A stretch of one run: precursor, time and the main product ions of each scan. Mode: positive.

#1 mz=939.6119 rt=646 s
strong (>30%): 523.597 522.594 226.950
medium (5-30%): 935.703 898.780 895.764 875.458 506.287 485.782 444.822 438.501 293.065 270.996 158.963

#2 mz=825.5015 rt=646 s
strong (>30%): 825.490 790.515 789.514
medium (5-30%): 823.536 823.487 792.533 791.518 534.275 533.270 477.246
weak (<5%): 823.574 497.309

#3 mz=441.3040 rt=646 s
strong (>30%): 439.508 438.505
medium (5-30%): 437.470 433.292 403.960 373.222 371.164 355.170 316.177 313.278 306.885 207.112 203.112 158.961

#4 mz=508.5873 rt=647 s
strong (>30%): 508.581
medium (5-30%): 441.297 353.280 343.132 226.954 149.133
weak (<5%): 453.783 395.797 371.176 336.806 313.281 282.321 256.262 251.095

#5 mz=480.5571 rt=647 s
strong (>30%): 480.551 441.299
medium (5-30%): 477.315 455.919 442.290 339.265 304.220 271.320 242.931 235.091 228.269 226.951 223.156
weak (<5%): 301.204

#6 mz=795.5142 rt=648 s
strong (>30%): 793.534 792.529 545.304 491.260
medium (5-30%): 791.523 771.197 660.817 546.311 537.313 492.260 441.288 318.211 226.948 167.115

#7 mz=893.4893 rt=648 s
strong (>30%): 827.479 825.485 790.514 789.512
medium (5-30%): 891.617 847.462 828.474 826.491 791.517 760.828 480.552 441.307 226.951 218.916

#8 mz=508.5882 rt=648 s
strong (>30%): 508.581
medium (5-30%): 506.567 506.322 505.275 441.297 440.968 412.217 293.018 267.160 257.301 234.999 226.952 142.939
weak (<5%): 270.318

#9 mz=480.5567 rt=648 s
strong (>30%): 442.298 441.296
medium (5-30%): 478.362 477.318 464.525 450.240 441.474 344.238 271.314 257.301 206.078 206.042 191.109 88.073

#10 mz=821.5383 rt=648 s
strong (>30%): 790.512 789.510
medium (5-30%): 819.551 791.522 533.273 517.282 497.306 313.276

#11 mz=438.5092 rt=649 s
strong (>30%): 436.336 419.347 326.266 320.872 315.156 262.905 244.284 243.284 237.112 226.956 216.934 214.254 214.015 135.076

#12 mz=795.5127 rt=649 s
strong (>30%): 793.537 792.527 791.533 771.555 592.834 545.302 497.299 491.265 469.267 441.292
medium (5-30%): 793.016 770.532 412.912 162.021

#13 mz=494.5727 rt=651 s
strong (>30%): 494.566
medium (5-30%): 226.952
weak (<5%): 492.596 492.562 491.532 473.794 465.723 453.789 362.919 270.310 242.285 184.890 158.961 135.051

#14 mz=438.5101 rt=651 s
strong (>30%): 436.304 436.216 397.921 268.303 250.281 242.282 214.252 186.895 115.991
medium (5-30%): 436.474 378.198 352.380 349.997 186.221

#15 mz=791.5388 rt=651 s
strong (>30%): 789.511 497.302
medium (5-30%): 721.541 613.480 537.304 536.275 533.270 498.314 495.284 491.274 477.253 476.879 375.246 371.163

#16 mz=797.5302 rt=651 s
strong (>30%): 520.294 519.292
medium (5-30%): 795.497 794.544 793.530 521.307 441.296 435.016 337.258 336.259 335.261 261.219 216.923 95.085

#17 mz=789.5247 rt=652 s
strong (>30%): 786.598 776.540 770.175 614.496 536.313 535.290 534.274 533.269 498.898 497.307 495.289 317.204 261.222
medium (5-30%): 498.305

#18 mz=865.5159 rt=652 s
strong (>30%): 798.517 797.514
medium (5-30%): 821.521 819.491 799.521 634.898 520.303 519.295 443.304 442.304 441.292 335.258 320.854 299.075

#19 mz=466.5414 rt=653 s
strong (>30%): 463.770 430.908 401.008 397.294 334.271 309.904 286.163 276.158 267.277 265.964 251.161 242.283 226.950 158.965

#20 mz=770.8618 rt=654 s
strong (>30%): 566.891 226.951
medium (5-30%): 768.861 648.526 634.882 589.485 568.516 498.919 491.264 362.925 313.268 302.223 227.953 174.131

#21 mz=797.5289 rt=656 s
strong (>30%): 795.512 793.532 519.292 320.866 226.952
medium (5-30%): 794.480 770.546 660.797 659.255 520.295 403.276 375.251 358.761 252.892

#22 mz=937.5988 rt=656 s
strong (>30%): 937.587 522.593
medium (5-30%): 875.453 798.512 797.520 683.357 657.344 523.600 523.275 498.904 362.927 330.219 294.935 226.951

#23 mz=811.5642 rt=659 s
strong (>30%): 809.535 785.849 785.195 747.482 611.370 583.340 569.324 497.315 415.152 385.181 373.103 315.102 226.950 146.117

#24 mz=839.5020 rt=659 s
strong (>30%): 836.556 835.555 772.499 771.503 226.950
medium (5-30%): 837.560 774.509 773.502 751.509 634.873 566.884 491.268 273.186 158.963

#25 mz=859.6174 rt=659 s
strong (>30%): 442.298 441.298 438.502
medium (5-30%): 855.470 831.551 794.513 791.521 745.496 733.472 721.487 443.303 439.511 315.157 255.198

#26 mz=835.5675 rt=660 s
strong (>30%): 771.493 579.313 226.951
medium (5-30%): 833.543 772.510 738.483 737.481 581.323 580.322 566.886 523.281 495.298 481.234 363.247

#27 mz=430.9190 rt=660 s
strong (>30%): 226.951
medium (5-30%): 429.355 429.318 427.308 393.309 391.212 362.930 349.234 311.297 285.140 252.873 227.956 227.001 158.964

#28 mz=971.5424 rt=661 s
strong (>30%): 836.558 835.552
medium (5-30%): 857.534 837.563 362.927 226.953
weak (<5%): 969.721 969.653 968.638

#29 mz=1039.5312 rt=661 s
strong (>30%): 836.560 835.549
medium (5-30%): 1037.632 994.514 993.500 903.549 858.541 857.530 838.559 837.555 619.312 497.309 494.567 467.201

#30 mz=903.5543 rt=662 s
strong (>30%): 836.558 835.553
medium (5-30%): 858.536 857.532 837.560
weak (<5%): 838.569 619.308 579.317 226.951

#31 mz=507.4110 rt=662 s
strong (>30%): 507.406 284.329
medium (5-30%): 505.453 504.873 482.327 441.293 431.114 426.042 372.814 270.318 256.296 235.136 149.132 107.088

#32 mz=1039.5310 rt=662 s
strong (>30%): 836.554 835.552
medium (5-30%): 994.513 993.506 904.524 903.529 857.535 837.554 634.883 619.304 498.901 494.573 484.336 226.953

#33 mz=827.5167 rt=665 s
strong (>30%): 792.531 791.528
medium (5-30%): 825.481 823.533 794.529 793.527 792.870 790.516 789.498 651.428 535.283 507.405 497.303 479.265

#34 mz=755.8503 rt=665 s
strong (>30%): 755.841 736.151 712.379 547.365 546.372
medium (5-30%): 737.142 736.848 736.494 711.386 687.494 547.408 259.172 242.935 226.948

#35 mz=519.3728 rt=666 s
strong (>30%): 519.365
medium (5-30%): 517.830 517.463 517.365 515.866 482.826 453.210 270.315 268.300 267.284 250.883 238.918 226.953 115.111

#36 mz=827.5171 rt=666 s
strong (>30%): 792.528 791.526
medium (5-30%): 825.495 823.548 793.529 791.867 790.512 789.515 535.289 507.407 497.325 479.265
weak (<5%): 825.552 163.107

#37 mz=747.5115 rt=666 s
strong (>30%): 745.477 744.488 722.249 709.381 653.797 597.419 494.568 467.259 321.703 306.863 185.041 183.116 179.125 158.963

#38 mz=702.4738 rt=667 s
strong (>30%): 700.476 566.891 498.901 430.917 226.951
medium (5-30%): 700.803 637.434 636.419 634.872 431.767 362.924 212.151 179.005 158.965

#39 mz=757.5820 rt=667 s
strong (>30%): 756.047 547.533 546.527
medium (5-30%): 755.711 755.368 753.748 737.051 736.700 688.648 548.534 491.453 449.449 431.027 159.006

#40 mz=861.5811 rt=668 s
strong (>30%): 797.743 791.735 649.629 593.567 482.450 442.423 441.419 431.034
medium (5-30%): 859.859 796.777 794.774 770.388 523.752 491.007

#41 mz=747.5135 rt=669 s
strong (>30%): 519.579 470.541 469.537
medium (5-30%): 722.893 722.213 721.873 520.590 497.590 494.568 255.830 243.222 227.075 185.146 183.168

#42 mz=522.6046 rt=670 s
strong (>30%): 520.868 520.642 507.778 504.781 464.773 450.388 390.059 389.076 349.405 331.021 321.060 317.290 256.234 193.191

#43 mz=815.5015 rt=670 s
strong (>30%): 748.916 747.915
medium (5-30%): 749.917 519.578 470.541 469.538
weak (<5%): 769.906 750.932

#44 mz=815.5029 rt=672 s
strong (>30%): 748.712 747.709
medium (5-30%): 770.696 769.693 749.715 469.408

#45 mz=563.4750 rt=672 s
strong (>30%): 545.607 335.351 286.322 285.322 261.293
medium (5-30%): 560.642 560.554 546.609 431.029 363.026 287.330 229.277 159.007 133.136

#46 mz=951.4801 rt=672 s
strong (>30%): 748.712 747.707
medium (5-30%): 948.895 947.407 906.716 905.704 815.720 770.708 769.696 749.715 560.443 519.424 469.409 227.013

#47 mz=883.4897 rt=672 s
strong (>30%): 748.710 747.708
medium (5-30%): 881.834 879.840 750.714 749.708 519.438 469.403
weak (<5%): 880.929 834.803 559.427

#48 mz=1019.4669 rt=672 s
strong (>30%): 748.710 747.704
medium (5-30%): 1017.900 1016.989 974.709 973.701 769.701 752.630 749.723 560.458 531.415 469.459 469.409 159.007

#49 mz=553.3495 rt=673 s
strong (>30%): 498.424 497.415
medium (5-30%): 550.782 538.457 521.723 514.620 499.481 499.414 493.732 442.340 441.347 441.336 441.323 303.235

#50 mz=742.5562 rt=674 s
strong (>30%): 519.438 469.404
medium (5-30%): 741.027 722.702 722.012 563.610 545.610 497.451 470.404 469.463 336.369 300.972 207.229 135.045

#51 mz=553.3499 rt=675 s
strong (>30%): 498.554 497.553
medium (5-30%): 551.749 550.933 499.561 442.464 441.465 189.125
weak (<5%): 551.590 538.606 492.818 301.042 295.099 274.273

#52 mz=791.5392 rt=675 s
strong (>30%): 789.967 789.551 787.281 771.600 756.244 729.978 535.579 498.596 497.577 494.838 479.517 288.349 263.267 244.078

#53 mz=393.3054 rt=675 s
strong (>30%): 391.397 390.457 370.241 367.969 271.313 241.240 227.078 202.113 178.180 170.194 159.052 149.100 134.167 108.021

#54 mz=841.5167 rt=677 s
strong (>30%): 775.946 774.950 773.947 567.202 227.077
medium (5-30%): 839.037 838.023 808.007 776.954 772.947 635.227 542.668 431.150 317.315

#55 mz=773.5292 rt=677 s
strong (>30%): 771.927 770.944 721.881 635.224 567.197 521.598 519.580 499.182 495.566 494.559 493.549 431.151 227.076 159.052

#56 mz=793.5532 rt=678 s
strong (>30%): 791.947 790.985 790.618 771.587 770.948 731.255 537.586 515.448 498.596 497.584 457.081 264.306 227.076 159.051

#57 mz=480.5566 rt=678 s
strong (>30%): 441.541 371.354 368.413 227.085 135.131
medium (5-30%): 477.457 445.539 413.462 407.412 387.462 343.330 244.078 201.237 175.030

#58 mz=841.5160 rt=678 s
strong (>30%): 774.952 773.944 227.078
medium (5-30%): 839.360 839.031 796.960 776.970 775.953 772.980 703.247 567.200 519.577 495.570 431.147

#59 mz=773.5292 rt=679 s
strong (>30%): 771.932 519.580 495.567
medium (5-30%): 772.013 771.279 770.607 635.225 521.592 520.586 499.184 496.569 363.129 227.078 185.140

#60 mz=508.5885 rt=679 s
strong (>30%): 506.819 506.729 506.075 505.842 485.666 472.056 442.535 391.410 390.449 371.369 277.341 227.178 227.073 179.169

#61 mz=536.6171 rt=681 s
strong (>30%): 536.624 534.909 533.681 522.881 521.878 495.796 492.826 455.058 327.297 321.039 316.960 265.080 144.013 143.015

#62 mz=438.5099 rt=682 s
strong (>30%): 373.359 371.361 354.167 321.032 315.325 313.366 301.346 208.072 187.004 184.990

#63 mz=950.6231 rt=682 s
strong (>30%): 948.186 947.221 769.909 748.914 747.919 669.706 668.690 639.764 321.038 299.238 259.225 227.077
medium (5-30%): 415.435 400.434

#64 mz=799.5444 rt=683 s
strong (>30%): 521.451 520.433 519.436 499.041
medium (5-30%): 567.037 522.454 494.701 431.038 337.364 335.351 302.296 243.149 185.091 157.150

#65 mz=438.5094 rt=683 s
strong (>30%): 438.515 416.083 348.896 315.240 308.936 285.236 284.265 271.045 221.010 190.068 189.057

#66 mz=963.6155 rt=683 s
strong (>30%): 801.758 708.562 707.556 660.552 659.545 494.699 488.430 227.014
medium (5-30%): 888.206 802.778 799.749 608.470 511.527 421.329

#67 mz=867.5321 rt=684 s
strong (>30%): 800.755 799.754
medium (5-30%): 821.734 801.757 800.854 567.051 522.455 521.445 519.437 452.446 431.030 363.012 320.945 227.015

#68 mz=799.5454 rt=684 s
strong (>30%): 522.308 521.305 520.295 519.292 498.892 362.923 335.264 226.950
medium (5-30%): 796.543 775.176 765.498 735.509 592.322 430.910

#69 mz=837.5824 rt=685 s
strong (>30%): 835.552 773.527 226.950
medium (5-30%): 834.443 770.839 738.509 737.473 634.871 581.321 566.887 525.316 498.898 495.290 430.914

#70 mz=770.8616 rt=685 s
strong (>30%): 362.927 226.951
medium (5-30%): 734.868 702.864 687.420 669.792 639.756 634.877 561.382 547.305 498.900 495.284 487.059 313.271

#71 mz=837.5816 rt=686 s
strong (>30%): 837.571
medium (5-30%): 835.549 774.527 702.858 634.877 566.883 430.911 362.929 226.951
weak (<5%): 738.483 581.328 567.902 498.899 115.039

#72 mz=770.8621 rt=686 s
strong (>30%): 634.879 226.950
medium (5-30%): 770.864 767.559 702.865 594.733 566.943 566.884 498.899 495.301 430.909 362.927 311.260 158.958

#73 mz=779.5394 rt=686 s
strong (>30%): 496.290 495.294
medium (5-30%): 776.871 776.543 756.498 756.183 755.838 755.510 724.494 495.389 243.934 219.201 158.963 97.028

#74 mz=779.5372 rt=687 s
strong (>30%): 775.888 755.519 496.294 495.293 430.912 226.957
medium (5-30%): 777.527 776.538 755.830 754.838 641.148 608.863 524.018 438.957

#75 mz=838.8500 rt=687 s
strong (>30%): 836.555 835.553 498.907 226.951
medium (5-30%): 774.521 773.520 741.012 702.862 634.882 566.887 495.306 430.908 243.080 158.961

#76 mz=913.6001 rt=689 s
strong (>30%): 877.469 774.516 495.571 494.562 158.965
medium (5-30%): 911.589 878.478 779.542 775.513 773.516 685.361 659.362 366.379 347.107

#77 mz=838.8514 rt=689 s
strong (>30%): 774.518 773.523 226.950
medium (5-30%): 836.561 835.556 775.504 702.862 634.882 566.888 517.299 430.911 362.925 259.077 158.963

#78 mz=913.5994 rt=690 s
strong (>30%): 909.641 850.558 774.524 773.518 495.567 494.566 430.908 226.952
medium (5-30%): 911.576 849.539 775.523 747.508 659.362 549.502

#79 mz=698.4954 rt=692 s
strong (>30%): 698.489
medium (5-30%): 695.660 656.861 634.414 605.077 566.892 469.276 453.982 430.910 362.918 331.211 281.015 226.951 158.964

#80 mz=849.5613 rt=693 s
strong (>30%): 849.549
medium (5-30%): 824.207 546.314 545.309
weak (<5%): 847.580 846.150 824.571 670.943 430.914 362.916 325.158 264.170 263.129 158.964

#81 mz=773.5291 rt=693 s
strong (>30%): 773.518
medium (5-30%): 771.635 771.568 770.848 770.178 755.851 523.316 517.272 491.261 469.270 430.917 362.925 226.952 203.059

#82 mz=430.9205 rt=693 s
strong (>30%): 226.952
medium (5-30%): 428.291 374.211 294.937 260.084 252.871 227.948 219.001 184.885 178.096 172.110 158.964 107.012 90.982

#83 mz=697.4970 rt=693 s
strong (>30%): 697.487
medium (5-30%): 470.284 469.278 430.914 285.245
weak (<5%): 678.476 673.819 672.796 511.587 497.311 243.164 226.953 185.045 129.066

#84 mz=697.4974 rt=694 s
strong (>30%): 469.275 285.244 243.083 226.952
medium (5-30%): 602.881 587.639 566.896 497.308 470.286 430.913 424.762 362.930 311.185 211.202

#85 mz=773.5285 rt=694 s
strong (>30%): 773.518
medium (5-30%): 566.892 523.326 498.898 497.302 494.571 492.261 491.260 473.077 362.929 226.950
weak (<5%): 417.009 227.956 99.080

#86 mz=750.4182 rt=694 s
strong (>30%): 711.382 710.386 709.381
medium (5-30%): 748.505 747.497 712.380 693.353 653.310
weak (<5%): 747.848 746.845 158.960

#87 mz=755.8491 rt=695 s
strong (>30%): 712.380 711.380
medium (5-30%): 753.403 752.408 715.386 713.385 710.380 695.357 616.454 494.543 475.290 430.917 358.309 226.951

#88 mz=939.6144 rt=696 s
strong (>30%): 939.602
medium (5-30%): 936.566 777.569 770.847 683.360 660.361 659.362 634.869 522.605 495.575 494.566 430.917 362.932 226.948

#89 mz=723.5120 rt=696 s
strong (>30%): 721.482 685.426 495.291 470.278 469.275 362.927 226.953 211.209
medium (5-30%): 720.601 719.541 447.292 431.354 354.225 201.094

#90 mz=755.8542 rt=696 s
strong (>30%): 712.382 711.379
medium (5-30%): 753.406 752.543 752.402 751.416 737.504 736.461 714.389 713.388 710.384 623.396 164.927
weak (<5%): 155.141

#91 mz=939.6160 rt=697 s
strong (>30%): 937.561 685.369 683.360 660.360 659.360 522.593 365.100 362.931 226.952 158.965
medium (5-30%): 801.535 779.558 347.088 314.271

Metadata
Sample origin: Cyanobacteria
MS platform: maXis
Preparation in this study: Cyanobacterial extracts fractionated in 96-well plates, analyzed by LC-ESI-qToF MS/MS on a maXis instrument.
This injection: method: LC-ESI-qToF MS/MS, maXis
Dataset: Cyanobacteria
Accession: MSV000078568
